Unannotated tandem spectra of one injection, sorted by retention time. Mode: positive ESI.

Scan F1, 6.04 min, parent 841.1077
<mz_array>431.049 433.045 395.071 435.044 434.046 432.052 397.067 285.103 396.072 436.040 286.105 263.119 437.044 434.272 396.292 417.278 374.248 451.044 397.124 429.807 140.054 269.180</mz_array>
<intensity_array>100.0 81.2 33.5 26.6 18.9 18.2 17.8 14.1 9.1 8.5 7.0 6.8 5.6 5.0 4.5 4.2 4.1 4.0 3.7 3.6 3.5 3.5</intensity_array>

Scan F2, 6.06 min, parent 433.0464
<mz_array>433.044 431.048 395.069 397.072 285.103 399.074 396.077 431.105 264.123 398.066 241.002 313.109 352.209 428.282 172.854 430.992 124.073 158.966 287.095 393.202 249.143 309.941</mz_array>
<intensity_array>100.0 69.0 68.4 42.0 25.8 14.4 13.2 7.9 6.5 6.0 5.7 5.7 5.7 5.5 5.4 5.4 5.2 5.1 5.0 5.0 4.9 4.8</intensity_array>

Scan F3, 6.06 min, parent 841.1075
<mz_array>431.048 433.046 395.072 397.069 435.042 432.054 434.048 285.101 399.071 396.074 263.121 437.045 398.069 434.259 396.286 140.055 321.089 436.042 432.895 368.663 433.160 286.101</mz_array>
<intensity_array>100.0 93.9 36.0 27.1 23.6 21.4 21.1 14.7 7.1 6.4 6.2 5.1 4.8 3.7 3.6 3.6 3.5 3.5 3.2 3.1 3.0 2.9</intensity_array>

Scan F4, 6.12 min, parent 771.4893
<mz_array>362.301 771.487 363.301 433.038 363.185 432.253 340.204 365.118 285.738 498.887 227.957 142.931 478.911 574.867 373.152 413.142 122.096 392.267 243.940 322.179 362.223 364.198</mz_array>
<intensity_array>100.0 41.8 24.1 15.5 9.8 9.8 9.4 9.4 9.2 9.2 8.8 8.7 8.7 8.7 8.1 8.1 7.9 7.9 7.7 7.7 7.6 7.4</intensity_array>

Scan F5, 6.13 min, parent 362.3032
<mz_array>362.303 231.103 302.139 360.256 301.140 215.144 319.232 226.951 241.040 133.103 304.062 360.326 265.066 274.177 259.062 331.132 300.929 318.244 213.134 237.220 324.122 331.712</mz_array>
<intensity_array>100.0 5.2 5.0 4.7 4.0 3.5 3.5 3.3 3.1 3.0 2.9 2.9 2.8 2.8 2.8 2.7 2.7 2.7 2.6 2.5 2.5 2.5</intensity_array>

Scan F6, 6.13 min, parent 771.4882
<mz_array>771.485 362.299 363.301 396.287 361.231 713.391 711.702 457.233 704.467 711.882 626.148 361.185 243.121 271.950 437.192 308.174 358.268 386.906 285.109 305.233 362.211 363.238</mz_array>
<intensity_array>100.0 56.0 22.2 18.3 12.8 12.6 11.5 10.4 10.4 10.4 9.9 9.5 9.3 9.3 9.0 8.8 8.8 8.8 8.6 8.6 8.4 8.4</intensity_array>

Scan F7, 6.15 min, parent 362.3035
<mz_array>362.303 360.256 301.135 122.096 360.301 116.989 278.207 289.102 251.098 105.036 216.145 177.093 191.059 300.066 357.680 359.368 341.203 160.987 226.945 282.909 301.181 305.159</mz_array>
<intensity_array>100.0 4.2 4.0 3.9 3.9 3.0 2.5 2.5 2.5 2.4 2.4 2.4 2.4 2.3 2.3 2.3 2.3 2.2 2.2 2.2 2.2 2.2</intensity_array>

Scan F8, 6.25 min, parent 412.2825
<mz_array>412.283 297.206 394.270 312.195 198.094 185.076 410.259 326.208 338.213 314.209 186.082 212.110 254.989 397.299 324.202 339.210 395.269 254.152 298.212 218.072 189.026 287.254</mz_array>
<intensity_array>100.0 31.5 25.0 18.1 16.9 15.4 15.0 14.3 13.9 12.3 11.2 11.1 10.5 10.5 9.6 8.9 8.6 8.2 8.0 7.6 7.2 7.1</intensity_array>

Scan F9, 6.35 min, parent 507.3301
<mz_array>507.331 421.214 379.158 327.160 381.184 309.230 184.070 422.211 251.202 338.086 174.097 323.073 200.093 299.164 359.210 460.165 117.082 218.066 225.048 133.087 140.108 215.093</mz_array>
<intensity_array>100.0 11.3 9.8 8.6 8.3 7.6 7.3 7.3 6.7 6.3 6.1 6.1 5.9 5.9 5.9 5.9 5.6 5.6 5.6 5.3 5.3 5.3</intensity_array>

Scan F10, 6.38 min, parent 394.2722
<mz_array>394.272 207.103 379.276 105.066 378.272 135.080 263.126 107.094 197.139 264.136 336.200 149.028 122.096 147.118 125.847 157.069 190.127 151.071 167.038 289.203 391.283 120.085</mz_array>
<intensity_array>100.0 16.9 8.2 7.7 7.7 7.5 6.0 5.8 5.8 5.4 5.3 5.1 5.0 5.0 4.7 4.7 4.7 4.6 4.5 4.4 4.4 4.3</intensity_array>

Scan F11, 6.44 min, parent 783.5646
<mz_array>394.272 395.275 310.174 396.277 412.280 413.283 426.262 549.364 781.526 372.287 209.171 350.255 398.302 234.055 411.247 419.262 447.215 410.254 316.960 381.199 393.854 560.235</mz_array>
<intensity_array>100.0 22.6 12.2 6.9 6.2 4.5 4.3 4.3 4.3 4.0 4.0 3.6 3.6 3.6 3.5 3.5 3.5 3.4 3.3 3.3 3.3 3.3</intensity_array>

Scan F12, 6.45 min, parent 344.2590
<mz_array>344.258 188.110 122.095 105.070 253.149 306.022 169.089 224.174 202.128 255.234 219.028 206.117 247.005 247.159 190.119 309.205 121.064 210.099 260.236 342.286</mz_array>
<intensity_array>100.0 19.8 16.1 10.9 10.9 10.3 9.3 9.1 8.9 8.9 8.7 8.3 8.1 8.1 7.0 7.0 6.8 6.8 5.0 5.0</intensity_array>

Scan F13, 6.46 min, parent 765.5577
<mz_array>394.271 395.273 412.280 378.300 375.254 396.279 376.251 414.279 288.920 366.246 310.174 294.948 406.273 374.017 413.282 311.172 379.119 320.157 393.186 453.203 245.054 468.231</mz_array>
<intensity_array>100.0 29.3 14.0 9.1 6.2 6.1 5.2 4.9 4.3 4.2 4.1 3.9 3.8 3.4 3.4 3.4 3.4 3.3 3.3 3.3 3.2 3.2</intensity_array>

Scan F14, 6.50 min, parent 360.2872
<mz_array>360.287 328.266 188.104 358.353 344.293 344.259 357.295 105.069 341.361 163.115 173.129 297.298 149.094 309.146 184.173 345.259 158.963 219.173 169.091 189.108 324.262 170.150</mz_array>
<intensity_array>100.0 14.5 6.8 6.8 6.6 5.9 5.6 5.5 5.5 5.1 5.0 4.8 4.5 4.3 4.1 4.1 4.0 3.9 3.9 3.9 3.9 3.8</intensity_array>

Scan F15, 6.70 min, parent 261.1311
<mz_array>261.130 259.283 259.085 172.104 248.973 218.048 258.283 227.083 167.071 223.936 257.161</mz_array>
<intensity_array>100.0 10.4 8.9 6.8 6.8 5.8 5.8 5.6 5.4 5.4 5.1</intensity_array>

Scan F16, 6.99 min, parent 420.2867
<mz_array>420.288 418.248 312.149 282.126 418.739 157.097 247.162 289.904 307.148 149.130 417.766 282.909 296.876 358.976 343.848 415.187 374.123</mz_array>
<intensity_array>100.0 33.0 10.0 8.6 8.6 8.4 8.3 8.1 7.9 7.5 7.5 7.3 7.1 7.1 6.9 6.9 6.0</intensity_array>

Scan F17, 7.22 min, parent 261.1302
<mz_array>261.129 259.282 259.077 237.892 251.151 140.080 241.274 194.888 236.154 143.109 192.934 201.107 197.122 154.973 243.980 146.987 218.278 259.108 161.103 242.280 259.150 133.089</mz_array>
<intensity_array>100.0 15.0 11.0 7.6 7.6 7.2 6.9 6.7 6.7 6.5 6.5 6.5 6.2 5.8 5.8 5.6 5.6 5.6 5.4 5.4 5.4 5.2</intensity_array>

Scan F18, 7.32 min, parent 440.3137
<mz_array>440.311 297.205 185.079 326.206 437.237 198.089 422.302 329.200 268.168 240.131 254.154 312.195 423.306 314.204 212.105 199.094 298.205 438.243 217.067 313.197 327.205 213.071</mz_array>
<intensity_array>100.0 16.6 13.8 10.0 9.2 8.7 7.8 6.1 6.0 5.4 5.3 4.7 4.7 4.5 3.7 3.6 3.5 3.4 3.4 3.4 2.7 2.7</intensity_array>

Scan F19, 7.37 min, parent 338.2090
<mz_array>338.211 235.133 319.218 210.948 157.082 240.021 297.878 206.123 286.142 121.102 180.122 241.141 336.298 271.169 292.893 264.123 173.179 277.207 278.919 280.110 319.296 322.301</mz_array>
<intensity_array>100.0 6.6 6.4 6.3 5.0 4.9 4.9 4.8 4.7 4.5 4.5 4.4 4.3 4.2 4.2 4.0 3.9 3.9 3.9 3.9 3.9 3.9</intensity_array>

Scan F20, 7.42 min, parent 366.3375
<mz_array>366.336 252.231 268.223 254.246 270.240 220.941 135.115 170.191 278.245 279.243 197.178 183.083 282.230 325.151 266.237 307.193 170.162 259.801 184.204 326.966 170.209 286.320</mz_array>
<intensity_array>100.0 23.8 23.0 17.9 16.4 7.0 6.3 6.3 6.0 6.0 5.8 5.7 5.7 5.7 5.6 5.6 5.5 5.3 5.2 5.2 5.0 5.0</intensity_array>

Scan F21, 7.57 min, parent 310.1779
<mz_array>310.178 267.163 257.195 248.189 229.207 285.168 182.978 281.842 268.707 211.203 258.871 266.194 266.708 290.203 306.876 276.171 289.163 275.285 151.138 303.188 101.885 155.110</mz_array>
<intensity_array>100.0 19.1 13.2 11.9 9.8 8.2 7.6 6.8 6.7 6.3 6.2 6.1 6.1 5.9 5.8 5.7 5.6 5.3 5.2 5.2 5.1 5.1</intensity_array>

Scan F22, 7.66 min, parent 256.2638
<mz_array>256.264 189.166 147.115 200.200 207.180 113.965 135.117 218.231 207.078 109.099 95.086 175.927 119.086 149.138 130.121 165.165 100.090 143.085 196.913 187.061 97.101 239.149</mz_array>
<intensity_array>100.0 3.8 2.9 2.7 2.7 2.6 2.5 2.4 2.4 2.3 2.3 2.3 2.1 2.1 2.0 2.0 2.0 2.0 2.0 1.9 1.8 1.7</intensity_array>

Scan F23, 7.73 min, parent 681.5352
<mz_array>352.260 353.262 352.347 354.258 622.894 679.456 226.957 158.960 292.993 147.076 351.220 435.827 177.111 389.324 575.463 660.368 349.205 633.094 288.919 660.082 677.980 350.303</mz_array>
<intensity_array>100.0 32.4 11.0 7.6 6.6 6.3 5.9 5.8 5.8 5.5 5.5 5.5 5.4 5.2 5.2 5.2 5.1 5.0 4.9 4.9 4.9 4.7</intensity_array>

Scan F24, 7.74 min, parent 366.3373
<mz_array>366.335 279.232 279.911 118.861 364.244 181.166 301.109 161.133 309.199 322.233 333.694 310.330 298.882 348.306 166.033 291.261 327.205 153.126 159.961 172.070 183.164 283.136</mz_array>
<intensity_array>100.0 10.8 6.8 5.9 5.6 4.9 4.9 4.8 4.7 4.7 4.7 4.6 4.5 4.5 4.4 4.4 4.4 4.3 4.3 4.3 4.3 4.3</intensity_array>

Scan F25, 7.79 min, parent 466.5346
<mz_array>466.537 463.277 463.310 439.767 463.783 438.937 144.077 463.176 346.785 430.902 464.771 264.913 332.307 198.088 199.086 315.951 327.946 260.944 259.944 227.128 402.216 335.106</mz_array>
<intensity_array>100.0 21.5 11.4 8.2 7.9 7.3 7.1 7.0 6.8 6.8 6.8 6.7 6.7 6.5 6.4 6.4 6.4 6.2 6.1 5.9 5.9 5.6</intensity_array>

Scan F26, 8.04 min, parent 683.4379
<mz_array>352.260 683.433 353.265 264.851 240.209 206.162 287.203 557.289 301.181 292.986 354.264 159.113 268.169 275.919 352.866 681.445 217.085 592.518 613.325 350.269 274.961 681.176</mz_array>
<intensity_array>100.0 29.1 24.4 8.6 6.8 6.1 5.9 5.9 5.8 5.7 5.7 5.4 5.4 5.4 5.4 5.4 5.3 5.1 5.1 5.0 4.9 4.9</intensity_array>

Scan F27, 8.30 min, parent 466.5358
<mz_array>466.533 463.779 464.277 226.951 310.063 355.080 464.334 264.926 288.924 283.260 407.080 242.280 330.904 381.144 207.029 262.918 362.931 140.066 260.986 293.037 463.236 463.281</mz_array>
<intensity_array>100.0 12.1 5.8 5.6 5.6 5.4 5.4 5.3 5.3 5.0 4.9 4.8 4.5 4.5 4.4 4.2 4.2 4.0 4.0 4.0 4.0 4.0</intensity_array>

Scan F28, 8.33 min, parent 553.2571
<mz_array>553.254 551.355 512.594 182.048 310.319 523.260 278.891 401.095 536.343 265.961 386.209 426.213 551.671 254.189 419.089 119.086 550.334 550.634 226.954 270.976 127.034 287.146</mz_array>
<intensity_array>100.0 40.3 9.8 9.5 8.3 8.1 7.8 7.3 7.1 7.0 7.0 7.0 7.0 6.8 6.8 6.7 6.7 6.3 6.2 6.2 6.0 6.0</intensity_array>

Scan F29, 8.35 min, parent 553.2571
<mz_array>553.256 551.355 239.090 527.999 223.094 235.143 267.267 374.321 403.006 550.515 485.875 510.505 384.778 419.177 213.087 368.912 391.814 398.198 521.154 97.956 161.133 315.279</mz_array>
<intensity_array>100.0 14.8 3.8 3.6 3.2 3.1 3.1 2.9 2.9 2.9 2.9 2.9 2.8 2.7 2.6 2.6 2.6 2.6 2.6 2.6 2.6 2.6</intensity_array>

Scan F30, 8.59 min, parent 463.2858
<mz_array>463.287 254.144 397.234 219.096 226.954 315.929 230.956 447.404 268.149 447.522 317.165</mz_array>
<intensity_array>100.0 60.0 58.1 44.8 40.0 40.0 38.1 38.1 35.2 35.2 34.3</intensity_array>

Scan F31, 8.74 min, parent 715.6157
<mz_array>358.309 359.312 360.316 310.172 381.290 122.096 218.154 314.181 541.847 116.145 190.125 123.099 271.960 301.212 466.531 97.103 106.067 637.102 678.369 357.409 380.298 713.477</mz_array>
<intensity_array>100.0 38.5 10.5 10.0 9.1 8.7 8.0 5.0 5.0 4.8 4.8 4.5 4.5 4.3 4.3 4.1 4.1 4.1 4.1 4.0 3.7 3.7</intensity_array>

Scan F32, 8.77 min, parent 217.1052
<mz_array>217.103 215.119 201.042 180.986 173.082 146.048 215.088 201.152</mz_array>
<intensity_array>100.0 11.5 7.5 7.1 6.7 5.1 4.7 4.6</intensity_array>

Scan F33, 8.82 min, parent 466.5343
<mz_array>466.534 464.280 463.786 444.680 463.301 235.158 215.251 394.213 335.293 404.286 464.777 181.021 270.318 128.954 247.807 283.776 463.347 125.069 446.819 262.864 406.959 426.225</mz_array>
<intensity_array>100.0 10.4 6.6 3.6 3.2 3.1 2.9 2.9 2.8 2.7 2.6 2.5 2.5 2.5 2.5 2.5 2.5 2.4 2.3 2.3 2.3 2.3</intensity_array>

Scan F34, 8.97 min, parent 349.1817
<mz_array>349.184 347.185 346.283 347.215 95.085 122.096 347.251 319.143 346.312 347.308 218.172 262.990 135.008 227.221 331.259 347.157</mz_array>
<intensity_array>100.0 19.3 12.3 11.8 11.1 8.9 8.0 7.3 7.3 7.3 7.0 7.0 6.5 6.3 6.3 6.1</intensity_array>

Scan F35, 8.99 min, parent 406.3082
<mz_array>406.307 161.047 404.748 339.146 404.378 346.276 270.986 195.099 301.181 305.225 344.808 375.886 329.211 373.321 404.434 304.183 200.952 271.238 284.269 69.986 361.714 386.819</mz_array>
<intensity_array>100.0 6.9 6.8 6.2 6.2 5.9 5.6 5.3 5.2 5.2 5.2 5.2 5.0 4.9 4.8 4.7 4.4 4.4 4.4 4.2 4.2 4.2</intensity_array>

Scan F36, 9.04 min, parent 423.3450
<mz_array>423.343 421.237 288.916 221.945 421.369 158.965 287.969 382.155 233.187 178.164 246.086 341.206 312.046 421.839 347.306 295.238 385.238 407.336 410.483 420.442 220.929 408.333</mz_array>
<intensity_array>100.0 14.6 6.5 6.4 6.1 5.9 5.9 5.6 5.4 5.3 5.3 5.3 5.1 5.1 5.0 4.9 4.7 4.5 4.5 4.5 4.4 4.4</intensity_array>

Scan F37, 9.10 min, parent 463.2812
<mz_array>463.286 393.212 242.282 188.102 222.004 311.206 328.984 251.044 141.130 171.058 415.207 389.218 402.283 376.824 378.983 414.785 460.400 461.159 461.245 283.685 423.120 259.916</mz_array>
<intensity_array>100.0 84.6 68.4 53.9 52.1 50.4 45.3 44.4 41.9 35.0 35.0 34.2 32.5 31.6 31.6 31.6 31.6 31.6 31.6 30.8 30.8 29.9</intensity_array>

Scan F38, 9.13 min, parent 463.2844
<mz_array>200.944 351.197 330.245 418.840 181.082 129.987 327.938 210.907 133.091 373.971 444.156 393.219 242.285</mz_array>
<intensity_array>100.0 92.5 86.8 79.2 77.4 71.7 71.7 69.8 67.9 67.9 66.0 58.5 49.0</intensity_array>

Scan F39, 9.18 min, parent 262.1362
<mz_array>244.139 246.005 68.900 260.144 247.159 185.084 255.752 260.073</mz_array>
<intensity_array>100.0 85.9 70.3 60.9 59.4 54.7 54.7 40.6</intensity_array>

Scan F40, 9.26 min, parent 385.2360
<mz_array>385.234 371.219 383.267 322.308 187.058 341.225 324.365 262.999 220.858 243.167 371.247 215.064 231.195 362.722 134.094 318.158 295.194 315.243 383.302 189.086 306.269 213.142</mz_array>
<intensity_array>100.0 16.0 13.7 11.6 10.9 10.9 10.1 9.6 9.4 9.1 8.4 8.0 8.0 8.0 7.7 7.7 7.5 7.5 7.5 7.1 7.1 6.9</intensity_array>

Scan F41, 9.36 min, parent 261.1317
<mz_array>261.128 259.073 74.958 171.020 217.881 222.007 202.983 145.963 193.196 259.111</mz_array>
<intensity_array>100.0 8.0 7.5 7.3 7.2 7.0 6.3 6.2 6.0 5.9</intensity_array>

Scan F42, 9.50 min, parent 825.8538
<mz_array>466.534 467.536 468.545 226.952 469.294 464.912 470.305 699.973 330.169 320.855 469.364 158.960 382.310 306.893 415.110 489.016 520.913 288.919 463.304 741.804 762.760 469.666</mz_array>
<intensity_array>100.0 25.3 13.8 12.6 12.3 11.3 10.6 10.3 9.9 8.9 8.4 8.0 8.0 7.9 7.5 7.0 7.0 6.7 6.7 6.7 6.7 6.5</intensity_array>

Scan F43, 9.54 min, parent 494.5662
<mz_array>494.566 158.966 492.800 356.910 290.922 437.241 397.182 226.955 491.308 219.067 301.966 143.028 134.096 220.944 430.922 463.784 317.105 362.923 327.286 429.172 203.179 288.918</mz_array>
<intensity_array>100.0 15.7 13.5 13.1 11.9 11.2 10.2 9.6 9.4 9.2 9.0 8.8 8.6 8.6 8.6 8.6 8.4 8.4 8.0 8.0 7.8 7.8</intensity_array>

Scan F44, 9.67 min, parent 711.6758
<mz_array>326.341 386.340 387.344 327.345 105.068 122.097 388.348 190.123 388.280 226.949 385.232 139.109 319.025 709.459 256.263</mz_array>
<intensity_array>100.0 93.4 34.6 18.2 8.7 5.2 4.6 2.9 2.6 2.6 2.5 2.3 2.1 2.1 2.1</intensity_array>

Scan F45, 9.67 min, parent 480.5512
<mz_array>480.550 386.342 267.173 478.746 443.230 242.277 448.875 158.966 225.263 409.324 463.313 410.330 393.186 410.278 409.976 478.367 410.174 94.065 388.273 296.334 348.320</mz_array>
<intensity_array>100.0 11.0 10.6 9.8 9.2 8.6 8.6 8.4 8.4 8.4 8.4 8.3 7.9 7.9 7.7 7.7 7.5 7.3 7.3 7.1 7.1</intensity_array>

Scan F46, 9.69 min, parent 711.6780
<mz_array>386.340 326.341 387.344 327.346 385.239 226.947 105.072 158.963 257.921 321.872 221.139 301.181 708.482 255.160 430.909 628.904 356.901 408.320 290.928 605.062 709.011 382.299</mz_array>
<intensity_array>100.0 92.4 30.2 25.2 14.6 13.0 12.7 11.6 8.8 8.4 7.6 7.6 7.6 7.3 7.3 7.2 7.0 7.0 6.3 6.3 6.3 6.2</intensity_array>

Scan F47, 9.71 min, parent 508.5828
<mz_array>508.580 226.956 306.898 322.190 200.956 235.195 460.340 430.022 441.264 184.889 409.315 287.149 497.312 316.800 324.233 442.270 225.030 383.226 439.199 255.192 439.831 449.309</mz_array>
<intensity_array>100.0 7.5 5.8 5.4 5.3 5.3 5.3 5.0 4.9 4.8 4.5 4.4 4.4 4.3 4.3 4.3 4.2 4.2 4.2 4.1 4.1 4.0</intensity_array>

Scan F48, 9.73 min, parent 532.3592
<mz_array>532.358 529.314 465.210 529.812 529.872 521.869 521.357 329.248 226.948 362.916 529.395 232.138 276.151 133.066 464.191 515.332 525.283 133.091 471.791 282.902 466.217 188.099</mz_array>
<intensity_array>100.0 29.3 24.1 19.0 18.2 16.7 15.9 14.7 13.6 13.1 11.9 10.3 8.9 8.7 8.7 8.7 8.7 8.6 8.2 8.0 8.0 7.9</intensity_array>

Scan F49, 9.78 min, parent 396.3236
<mz_array>396.324 393.208 394.211 330.238 267.247 329.248 176.117 282.832 293.177 393.391 361.321 212.094 362.199 353.364 335.875 394.256</mz_array>
<intensity_array>100.0 13.7 13.3 13.0 10.6 10.3 10.1 9.7 9.3 8.9 8.7 8.5 8.5 7.3 7.2 7.0</intensity_array>

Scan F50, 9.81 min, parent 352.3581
<mz_array>352.356 350.188 350.284 309.111 198.184 125.096 170.151 243.139 298.303 318.171 283.176 349.185 137.130 240.983 115.091</mz_array>
<intensity_array>100.0 23.2 6.3 5.5 4.9 4.6 4.6 4.6 4.5 4.5 4.4 4.4 4.3 4.1 3.8</intensity_array>

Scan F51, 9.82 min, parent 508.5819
<mz_array>508.579 284.335 226.953 188.900 437.243 465.186 173.074 213.072 166.084 506.326 171.072 257.269 465.332 499.845 260.889 371.228 383.241 397.221 417.766 439.232 477.766 503.303</mz_array>
<intensity_array>100.0 16.3 14.6 10.6 10.1 9.9 9.5 9.5 9.3 8.9 8.7 8.6 8.6 8.6 8.2 8.2 7.8 7.8 7.8 7.6 7.6 7.6</intensity_array>

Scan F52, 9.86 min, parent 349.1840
<mz_array>349.181 347.176 347.138 213.072 238.908 213.005</mz_array>
<intensity_array>100.0 9.3 8.8 8.1 6.8 6.6</intensity_array>

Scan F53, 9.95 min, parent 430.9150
<mz_array>226.951 429.321 416.250 227.956 158.965 294.935 261.130 108.083 228.961 428.216 367.071 428.937 127.143 429.172 429.389 246.864 308.880 397.227 415.260 265.960 292.853 320.858</mz_array>
<intensity_array>100.0 12.1 11.2 10.3 9.2 8.6 7.8 7.5 7.2 7.2 6.9 6.9 6.4 6.4 6.4 6.3 6.3 6.3 6.1 6.0 6.0 5.8</intensity_array>

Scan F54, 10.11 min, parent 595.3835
<mz_array>595.380 547.258 525.289 226.950 456.830 257.136 289.915 593.321 388.865 407.104 404.831 252.874 320.863 184.889 200.099 283.150 414.778 375.254 376.852 447.485 458.835 469.257</mz_array>
<intensity_array>100.0 16.9 13.9 13.4 13.4 8.8 8.8 8.8 8.4 8.4 8.3 7.7 7.5 7.3 7.3 7.3 7.2 6.6 6.6 6.6 6.4 6.4</intensity_array>

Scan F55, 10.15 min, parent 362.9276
<mz_array>226.951 158.965 361.148 361.236 172.065 360.329 361.355 321.950 84.033 305.154 320.300 289.098 150.043 360.197 228.958 203.182 238.909 98.060 137.977 206.969 320.869 227.953</mz_array>
<intensity_array>100.0 37.8 18.6 8.5 8.3 7.9 6.9 6.8 6.6 6.6 6.6 6.1 6.0 6.0 5.9 5.7 5.3 5.2 5.2 5.2 5.2 5.1</intensity_array>

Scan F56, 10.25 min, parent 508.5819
<mz_array>508.580 506.562 226.950 506.350 306.907 177.122 371.170 428.278 506.878 371.830 327.207 372.134 471.082 460.502 130.003 169.104 472.253 242.918 434.906 437.237 328.007 367.903</mz_array>
<intensity_array>100.0 7.2 6.9 6.6 6.1 5.8 5.8 5.2 5.2 5.1 5.0 4.8 4.7 4.6 4.4 4.3 4.3 4.2 4.2 4.2 4.1 4.1</intensity_array>

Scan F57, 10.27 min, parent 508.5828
<mz_array>508.579 441.294 226.952 275.730 270.313 200.859 505.829 423.136 403.721 122.096 306.899 232.125 256.309 269.183 371.169 448.722 226.121 256.287 304.981 205.044 505.778 465.196</mz_array>
<intensity_array>100.0 6.4 5.8 5.6 5.1 4.6 4.6 4.5 4.4 4.3 4.2 4.0 4.0 4.0 3.9 3.9 3.8 3.7 3.7 3.6 3.6 3.5</intensity_array>

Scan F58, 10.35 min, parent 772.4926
<mz_array>226.951 772.489 430.912 566.887 498.899 634.879 362.920 499.895 214.131 382.766 432.775 295.187 367.083 158.964 159.968 372.137 460.853 523.847 221.142 173.116 438.082 685.671</mz_array>
<intensity_array>100.0 70.5 41.6 35.5 30.1 27.7 20.5 17.2 16.3 15.7 15.1 14.5 13.9 13.6 13.6 13.3 13.0 13.0 12.7 12.3 12.0 12.0</intensity_array>

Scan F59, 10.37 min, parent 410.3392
<mz_array>410.337 366.371 408.197 371.266 246.074 371.995 408.751 241.827 343.006 368.361 158.958</mz_array>
<intensity_array>100.0 7.5 7.3 5.9 5.5 5.5 5.5 5.3 4.9 4.6 4.3</intensity_array>

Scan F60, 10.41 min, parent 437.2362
<mz_array>437.236 184.889 390.359 389.368 435.224 340.167 394.461 435.312 265.970 300.994 434.224 227.194 434.162 265.033 388.366 252.878 320.867</mz_array>
<intensity_array>100.0 14.1 13.1 12.9 10.5 9.9 9.9 9.7 9.3 9.3 8.5 7.9 7.5 7.3 6.9 6.5 5.7</intensity_array>

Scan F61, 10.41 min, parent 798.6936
<mz_array>410.339 411.341 412.344 362.920 413.263 252.876 320.864 795.559 518.346 349.290 288.932 411.435 490.773 415.288 411.258 158.965 378.231 410.455 551.754 226.947 390.884 410.286</mz_array>
<intensity_array>100.0 46.3 14.7 9.6 9.6 9.3 7.6 7.6 7.2 6.5 6.4 6.0 6.0 5.8 5.5 5.2 5.2 5.2 5.1 5.0 5.0 4.9</intensity_array>

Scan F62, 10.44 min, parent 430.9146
<mz_array>226.951 428.280 429.312 158.964 388.354 227.948 429.275 129.991 374.259 428.731 417.266 365.102 388.849 319.057 158.993 190.023 294.939 362.930 159.968 180.069 186.886 228.958</mz_array>
<intensity_array>100.0 15.9 13.8 11.5 9.6 8.2 8.0 7.1 6.2 6.0 5.9 5.7 5.4 5.3 5.0 5.0 5.0 4.9 4.7 4.7 4.7 4.7</intensity_array>

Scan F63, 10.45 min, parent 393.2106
<mz_array>393.208 381.331 390.254 256.953 158.958 362.186 306.896 116.052 391.253 373.674 215.090 311.154 226.949 256.975 391.185</mz_array>
<intensity_array>100.0 10.2 10.0 9.1 6.9 6.8 6.5 6.3 6.2 6.0 5.9 5.5 5.4 5.4 5.4</intensity_array>

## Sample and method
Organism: Cyanobacteria
Mass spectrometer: maXis
Preparation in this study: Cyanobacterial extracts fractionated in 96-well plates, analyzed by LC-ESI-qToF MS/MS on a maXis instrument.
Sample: method: LC-ESI-qToF MS/MS, maXis
Dataset: Cyanobacteria
Repository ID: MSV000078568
